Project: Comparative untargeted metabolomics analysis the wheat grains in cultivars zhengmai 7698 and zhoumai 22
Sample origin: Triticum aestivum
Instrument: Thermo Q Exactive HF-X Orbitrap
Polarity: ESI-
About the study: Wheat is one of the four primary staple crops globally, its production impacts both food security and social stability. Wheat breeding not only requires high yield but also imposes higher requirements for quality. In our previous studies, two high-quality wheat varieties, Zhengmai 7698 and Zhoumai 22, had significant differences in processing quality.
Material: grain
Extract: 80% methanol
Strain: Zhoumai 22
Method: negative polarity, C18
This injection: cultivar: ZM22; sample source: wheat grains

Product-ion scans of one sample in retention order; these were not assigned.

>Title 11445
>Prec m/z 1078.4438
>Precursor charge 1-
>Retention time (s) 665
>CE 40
m/z | Relative intensity %
:--- | :---
140.8372 | 12
216.2711 | 100
235.2605 | 13
279.2353 | 19
300.9960 | 39
419.7915 | 14
497.2023 | 13
526.2612 | 16
600.8099 | 14
657.9680 | 13

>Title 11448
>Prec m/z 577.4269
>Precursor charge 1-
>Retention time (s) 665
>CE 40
m/z | Relative intensity %
:--- | :---
78.9581 | 7
133.0286 | 31
174.9576 | 5
216.2265 | 21
216.2534 | 23
223.0044 | 5
304.9161 | 7
401.8866 | 6
562.4048 | 24
577.4267 | 100

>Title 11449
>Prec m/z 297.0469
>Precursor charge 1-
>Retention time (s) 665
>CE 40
m/z | Relative intensity %
:--- | :---
92.9275 | 10
132.9812 | 8
149.0085 | 50
160.9780 | 17
228.9918 | 7
256.9862 | 9
264.9895 | 27
276.9916 | 11
281.0195 | 7
297.0475 | 100

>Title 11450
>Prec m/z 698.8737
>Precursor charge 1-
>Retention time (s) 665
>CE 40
m/z | Relative intensity %
:--- | :---
75.0080 | 44
78.9584 | 38
118.0509 | 34
130.0507 | 29
163.9436 | 27
296.1187 | 27
300.9743 | 100
301.0155 | 59
374.2959 | 89
493.2993 | 33

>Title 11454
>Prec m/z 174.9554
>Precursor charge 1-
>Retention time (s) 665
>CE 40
m/z | Relative intensity %
:--- | :---
102.9702 | 1
118.9651 | 31
132.9809 | 1
146.9603 | 100
160.9761 | 6
174.9554 | 17

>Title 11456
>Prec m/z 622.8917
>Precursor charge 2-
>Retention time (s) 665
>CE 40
m/z | Relative intensity %
:--- | :---
87.8826 | 20
151.0426 | 17
300.9654 | 62
301.0092 | 100
327.0289 | 17
366.0742 | 17
710.4984 | 49
883.6318 | 17
1008.8209 | 18
1056.1890 | 26

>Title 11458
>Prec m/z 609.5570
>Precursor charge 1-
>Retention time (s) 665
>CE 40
m/z | Relative intensity %
:--- | :---
100.1279 | 9
117.0093 | 10
300.9892 | 100
308.9198 | 9
330.1875 | 10

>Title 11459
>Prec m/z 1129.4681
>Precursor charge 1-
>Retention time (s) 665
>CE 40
m/z | Relative intensity %
:--- | :---
158.8774 | 15
274.8132 | 15
300.9947 | 100
479.0579 | 16
710.3688 | 36

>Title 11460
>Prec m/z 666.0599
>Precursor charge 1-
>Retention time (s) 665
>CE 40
m/z | Relative intensity %
:--- | :---
184.0401 | 6
213.8645 | 11
213.8898 | 100
293.6956 | 6
301.0047 | 20
378.4192 | 6
664.0992 | 7
666.0623 | 11

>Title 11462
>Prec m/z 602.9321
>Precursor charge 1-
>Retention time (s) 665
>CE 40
m/z | Relative intensity %
:--- | :---
221.7513 | 100
300.9702 | 86
301.0099 | 86
520.0489 | 66

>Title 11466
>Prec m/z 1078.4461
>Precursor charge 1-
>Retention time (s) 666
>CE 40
m/z | Relative intensity %
:--- | :---
154.9830 | 22
216.9169 | 92
216.9438 | 100
279.2361 | 25
300.9753 | 41
301.0092 | 44
439.4590 | 23
738.5253 | 29

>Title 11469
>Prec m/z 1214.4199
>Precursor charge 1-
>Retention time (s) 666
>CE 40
m/z | Relative intensity %
:--- | :---
140.0292 | 18
300.9675 | 96
301.0122 | 100
456.1531 | 20
568.3449 | 18
712.9473 | 65
845.9886 | 19
973.4053 | 23

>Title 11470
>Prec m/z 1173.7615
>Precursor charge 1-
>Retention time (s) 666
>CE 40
m/z | Relative intensity %
:--- | :---
83.8689 | 6
229.1597 | 7
257.1553 | 32
300.9987 | 42
387.2211 | 7
466.9656 | 8
522.9301 | 6
622.4116 | 6
710.6627 | 15
1173.7637 | 100

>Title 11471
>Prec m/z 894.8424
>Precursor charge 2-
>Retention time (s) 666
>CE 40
m/z | Relative intensity %
:--- | :---
141.7442 | 8
162.4674 | 7
215.2020 | 100
268.5473 | 7
301.0034 | 24
315.5498 | 7
904.5938 | 9
1032.5668 | 9
1223.8385 | 9
1443.6523 | 9

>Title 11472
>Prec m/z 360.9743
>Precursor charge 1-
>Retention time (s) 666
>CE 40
m/z | Relative intensity %
:--- | :---
89.0233 | 100
112.9855 | 20
157.0112 | 91
252.9902 | 8
286.2910 | 8
293.1821 | 21
300.9629 | 18
301.0049 | 42
321.0002 | 9
341.0024 | 10

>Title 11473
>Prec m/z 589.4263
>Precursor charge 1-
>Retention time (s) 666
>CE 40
m/z | Relative intensity %
:--- | :---
112.9845 | 100
133.0297 | 1
180.9724 | 17
221.7485 | 1
248.9605 | 50
249.9666 | 1
300.9952 | 2
316.9481 | 28
384.9347 | 3
589.4307 | 4

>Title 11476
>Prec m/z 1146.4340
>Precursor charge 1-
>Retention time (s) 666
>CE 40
m/z | Relative intensity %
:--- | :---
228.8925 | 15
273.2267 | 13
300.9814 | 100
710.4668 | 27

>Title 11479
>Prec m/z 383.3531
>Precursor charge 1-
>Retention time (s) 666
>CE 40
m/z | Relative intensity %
:--- | :---
104.0612 | 3
110.9747 | 55
112.9846 | 4
134.8192 | 3
178.9475 | 5
178.9627 | 30
300.9675 | 8
301.0086 | 12
337.3477 | 34
383.3535 | 100

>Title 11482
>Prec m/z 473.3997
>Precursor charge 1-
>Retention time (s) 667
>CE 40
m/z | Relative intensity %
:--- | :---
126.0776 | 12
205.1589 | 67
264.1637 | 12
300.9929 | 100
457.2599 | 38

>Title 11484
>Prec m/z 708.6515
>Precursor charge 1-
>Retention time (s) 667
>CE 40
m/z | Relative intensity %
:--- | :---
221.7426 | 80
241.9925 | 39
262.2017 | 37
300.9640 | 63
301.0084 | 61
364.6721 | 40
365.3857 | 64
540.5914 | 41
574.0498 | 36
708.6593 | 100

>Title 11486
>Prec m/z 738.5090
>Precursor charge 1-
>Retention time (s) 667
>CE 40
m/z | Relative intensity %
:--- | :---
78.9579 | 37
96.9690 | 3
152.9951 | 37
165.0493 | 2
279.2010 | 3
279.2330 | 100
300.9934 | 18
458.2776 | 2
710.5650 | 5
738.5095 | 48

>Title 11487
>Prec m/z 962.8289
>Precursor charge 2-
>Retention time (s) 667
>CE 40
m/z | Relative intensity %
:--- | :---
166.8042 | 8
176.7806 | 8
214.6072 | 15
214.6320 | 100
222.9203 | 8
279.2341 | 24
300.9645 | 16
301.0036 | 22
342.1160 | 8
500.1816 | 8

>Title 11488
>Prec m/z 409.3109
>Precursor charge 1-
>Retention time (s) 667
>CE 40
m/z | Relative intensity %
:--- | :---
64.9473 | 4
78.9585 | 10
105.9149 | 3
152.9951 | 30
285.1973 | 3
300.9656 | 14
301.0094 | 24
409.3117 | 100

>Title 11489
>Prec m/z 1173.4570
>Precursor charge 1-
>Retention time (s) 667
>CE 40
m/z | Relative intensity %
:--- | :---
154.8334 | 19
257.1576 | 60
300.9992 | 100
611.0001 | 19
710.9689 | 29
882.0872 | 18

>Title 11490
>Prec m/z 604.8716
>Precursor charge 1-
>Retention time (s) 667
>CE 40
m/z | Relative intensity %
:--- | :---
73.1036 | 13
227.1728 | 16
228.1400 | 14
300.9951 | 100
322.2746 | 15
448.8633 | 14
601.3519 | 15

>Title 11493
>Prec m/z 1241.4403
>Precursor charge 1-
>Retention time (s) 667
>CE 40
m/z | Relative intensity %
:--- | :---
144.9268 | 7
213.7918 | 36
213.8175 | 100
228.7937 | 7
300.9940 | 41
422.3245 | 8
458.2311 | 7
499.2112 | 7
553.1788 | 8

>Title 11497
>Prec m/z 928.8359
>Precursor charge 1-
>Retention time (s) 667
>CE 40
m/z | Relative intensity %
:--- | :---
71.0406 | 14
94.9828 | 12
259.9184 | 13
289.1601 | 15
300.9770 | 100
328.3342 | 14
458.9981 | 15
474.2429 | 14
710.6774 | 40

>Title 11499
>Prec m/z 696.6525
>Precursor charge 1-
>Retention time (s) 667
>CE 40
m/z | Relative intensity %
:--- | :---
78.9579 | 98
152.9953 | 98
279.2332 | 98
280.2363 | 100
300.9965 | 27
351.3691 | 31
415.2262 | 42
416.2318 | 42
433.2432 | 20
696.6531 | 89

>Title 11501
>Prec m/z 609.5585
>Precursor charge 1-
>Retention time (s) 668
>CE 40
m/z | Relative intensity %
:--- | :---
93.9604 | 12
128.0687 | 9
280.0400 | 11
300.9959 | 100

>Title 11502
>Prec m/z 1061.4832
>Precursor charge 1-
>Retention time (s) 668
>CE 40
m/z | Relative intensity %
:--- | :---
99.0075 | 14
101.0311 | 14
208.8613 | 15
275.9579 | 13
279.2392 | 21
300.9969 | 100
331.3292 | 14
711.1374 | 28
756.7668 | 15
857.5433 | 16

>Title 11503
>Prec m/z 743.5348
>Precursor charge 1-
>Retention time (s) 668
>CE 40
m/z | Relative intensity %
:--- | :---
78.9587 | 30
152.9969 | 21
254.1485 | 6
255.2336 | 72
277.2174 | 100
300.9991 | 17
380.8567 | 7

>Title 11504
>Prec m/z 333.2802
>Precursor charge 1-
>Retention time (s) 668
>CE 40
m/z | Relative intensity %
:--- | :---
96.9600 | 14
112.9846 | 47
195.1334 | 6
213.9957 | 8
214.0168 | 91
264.9913 | 6
265.1526 | 23
293.0052 | 6
301.0070 | 17
333.2803 | 100

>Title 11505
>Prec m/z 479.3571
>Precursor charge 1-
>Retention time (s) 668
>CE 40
m/z | Relative intensity %
:--- | :---
138.9113 | 5
206.8997 | 11
274.8871 | 9
300.9876 | 45
337.1880 | 5
342.8759 | 5
351.2062 | 7
387.2342 | 5
400.1534 | 4
479.3574 | 100

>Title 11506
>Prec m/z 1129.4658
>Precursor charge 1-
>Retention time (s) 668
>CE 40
m/z | Relative intensity %
:--- | :---
181.0815 | 27
221.7558 | 34
300.9588 | 89
301.0192 | 100
547.9286 | 30
712.1439 | 38

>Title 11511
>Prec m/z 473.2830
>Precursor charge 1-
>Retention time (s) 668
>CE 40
m/z | Relative intensity %
:--- | :---
132.9788 | 16
168.8239 | 15
205.1619 | 61
218.9370 | 17
300.9629 | 39
301.0068 | 100
326.1408 | 15
457.2620 | 17

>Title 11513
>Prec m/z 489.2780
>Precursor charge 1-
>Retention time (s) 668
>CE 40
m/z | Relative intensity %
:--- | :---
125.0234 | 33
148.9573 | 14
215.1198 | 45
273.8272 | 4
283.1107 | 100
284.9348 | 7
300.9718 | 6
301.0105 | 8
351.0654 | 4
420.9527 | 4

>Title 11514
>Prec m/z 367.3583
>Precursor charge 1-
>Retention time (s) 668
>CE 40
m/z | Relative intensity %
:--- | :---
159.0099 | 3
173.2113 | 3
176.8141 | 3
190.0960 | 3
199.2368 | 3
215.0704 | 41
283.2674 | 9
300.9718 | 7
301.0082 | 6
367.3602 | 100

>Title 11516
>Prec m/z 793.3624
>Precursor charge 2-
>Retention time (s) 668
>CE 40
m/z | Relative intensity %
:--- | :---
112.9846 | 89
155.9925 | 15
248.9608 | 35
300.9914 | 100
312.8186 | 14
316.9472 | 24
368.3871 | 15
384.9357 | 31
498.2249 | 14
1449.7819 | 16

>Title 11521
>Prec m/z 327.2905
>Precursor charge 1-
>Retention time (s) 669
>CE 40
m/z | Relative intensity %
:--- | :---
253.2533 | 1
277.2540 | 1
279.2699 | 2
281.2852 | 46
300.9782 | 2
309.2793 | 1
327.2908 | 100

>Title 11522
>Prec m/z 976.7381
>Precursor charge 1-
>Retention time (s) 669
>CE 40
m/z | Relative intensity %
:--- | :---
78.9580 | 23
144.0211 | 3
152.9960 | 7
255.2332 | 37
279.2331 | 100
300.9653 | 4
301.0066 | 13
429.1422 | 4
709.9909 | 4
976.7382 | 67

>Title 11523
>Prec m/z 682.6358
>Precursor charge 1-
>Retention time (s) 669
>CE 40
m/z | Relative intensity %
:--- | :---
216.0571 | 17
225.2239 | 4
253.2204 | 6
255.2374 | 9
267.2370 | 8
337.3488 | 31
365.3479 | 4
383.3535 | 16
426.4036 | 6
682.6362 | 100

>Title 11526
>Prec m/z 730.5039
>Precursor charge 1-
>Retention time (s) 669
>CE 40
m/z | Relative intensity %
:--- | :---
78.9586 | 37
88.0459 | 18
152.9965 | 58
255.2335 | 100
271.2290 | 96
300.9659 | 37
301.0074 | 96
711.0033 | 26
711.1292 | 37
730.5131 | 49

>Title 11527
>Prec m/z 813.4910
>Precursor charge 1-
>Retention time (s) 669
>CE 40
m/z | Relative intensity %
:--- | :---
113.1371 | 46
224.9202 | 51
279.2355 | 100
300.9847 | 94
308.2333 | 45
557.3919 | 49
658.4236 | 52
672.2943 | 56

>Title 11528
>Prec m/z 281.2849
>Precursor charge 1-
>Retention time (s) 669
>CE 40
m/z | Relative intensity %
:--- | :---
87.0089 | 30
102.9567 | 46
123.9612 | 31
158.1555 | 33
221.7464 | 70
232.9854 | 40
240.9931 | 100
261.0004 | 49
279.2735 | 97

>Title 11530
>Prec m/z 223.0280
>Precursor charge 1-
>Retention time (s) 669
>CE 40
m/z | Relative intensity %
:--- | :---
74.9896 | 8
93.0003 | 2
149.0087 | 7
150.9901 | 1
206.9968 | 4
223.0281 | 100

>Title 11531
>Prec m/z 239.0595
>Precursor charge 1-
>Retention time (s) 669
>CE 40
m/z | Relative intensity %
:--- | :---
74.9896 | 6
91.0210 | 7
102.9558 | 30
112.9845 | 3
149.0087 | 4
206.9995 | 2
222.9932 | 3
223.0049 | 4
223.0282 | 100
239.0587 | 3

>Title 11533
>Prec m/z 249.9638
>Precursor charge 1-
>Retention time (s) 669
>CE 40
m/z | Relative intensity %
:--- | :---
112.9846 | 94
113.9880 | 100

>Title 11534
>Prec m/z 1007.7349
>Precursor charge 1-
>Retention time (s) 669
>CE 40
m/z | Relative intensity %
:--- | :---
78.9588 | 16
108.8984 | 11
225.2851 | 11
255.2366 | 25
279.2332 | 100
301.0002 | 54
350.7949 | 10
710.9081 | 14
711.0361 | 17
1007.7367 | 54

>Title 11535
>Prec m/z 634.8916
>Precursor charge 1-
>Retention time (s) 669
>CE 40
m/z | Relative intensity %
:--- | :---
105.8863 | 49
145.1876 | 44
154.0733 | 46
244.9270 | 42
300.9946 | 100

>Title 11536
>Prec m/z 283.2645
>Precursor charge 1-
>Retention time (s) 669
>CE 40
m/z | Relative intensity %
:--- | :---
180.7850 | 2
203.1458 | 2
216.9918 | 2
242.9893 | 2
262.9964 | 3
283.2644 | 100

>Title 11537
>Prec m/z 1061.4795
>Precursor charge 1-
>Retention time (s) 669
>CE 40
m/z | Relative intensity %
:--- | :---
90.9162 | 50
200.0175 | 48
300.9715 | 100
333.9101 | 50
857.5363 | 100

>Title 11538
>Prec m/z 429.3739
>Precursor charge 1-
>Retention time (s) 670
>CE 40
m/z | Relative intensity %
:--- | :---
89.0232 | 29
112.9852 | 6
157.0110 | 26
214.0092 | 55
225.0007 | 4
281.1904 | 3
292.9894 | 4
293.1862 | 3
300.9961 | 15
429.3751 | 100

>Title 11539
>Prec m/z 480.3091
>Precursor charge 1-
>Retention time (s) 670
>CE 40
m/z | Relative intensity %
:--- | :---
78.9579 | 70
152.9965 | 35
213.9616 | 20
213.9998 | 93
214.0356 | 28
221.7545 | 23
255.2329 | 100
301.0016 | 20
338.1962 | 17
480.3151 | 96

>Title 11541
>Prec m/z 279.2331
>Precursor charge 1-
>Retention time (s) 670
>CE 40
m/z | Relative intensity %
:--- | :---
238.9970 | 1
259.0022 | 1
261.2260 | 1
279.2331 | 100

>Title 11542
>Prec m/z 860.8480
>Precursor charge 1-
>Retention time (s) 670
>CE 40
m/z | Relative intensity %
:--- | :---
78.9584 | 11
160.1259 | 8
214.2625 | 100
232.1515 | 8
280.2388 | 10
300.9687 | 13
301.0077 | 15

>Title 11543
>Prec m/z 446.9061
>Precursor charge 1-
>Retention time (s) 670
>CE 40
m/z | Relative intensity %
:--- | :---
118.9659 | 3
146.9602 | 48
174.9552 | 100
242.9431 | 45
300.9670 | 5
301.0093 | 9
310.9310 | 5

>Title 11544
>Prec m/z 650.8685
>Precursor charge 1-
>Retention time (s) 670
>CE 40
m/z | Relative intensity %
:--- | :---
54.0094 | 15
94.9732 | 15
111.9380 | 14
155.1325 | 15
174.9568 | 30
300.9741 | 100
301.0160 | 33
460.4096 | 16
602.3984 | 16

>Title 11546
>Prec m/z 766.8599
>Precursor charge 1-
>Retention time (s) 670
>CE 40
m/z | Relative intensity %
:--- | :---
77.0805 | 19
83.8956 | 20
169.8553 | 20
300.9797 | 100
404.4200 | 21
711.6297 | 36

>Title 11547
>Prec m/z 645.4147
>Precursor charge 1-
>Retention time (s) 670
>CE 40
m/z | Relative intensity %
:--- | :---
51.9175 | 12
133.0294 | 24
159.2010 | 14
300.9796 | 100
399.9534 | 12
401.2881 | 13
562.4073 | 17
577.4252 | 77
642.1250 | 12

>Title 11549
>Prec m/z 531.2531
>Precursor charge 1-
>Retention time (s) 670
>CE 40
m/z | Relative intensity %
:--- | :---
70.9076 | 13
82.0426 | 12
146.9396 | 14
281.2895 | 38
300.9991 | 68
327.2916 | 100
331.9192 | 14
383.3751 | 13
395.2771 | 88
488.7949 | 14
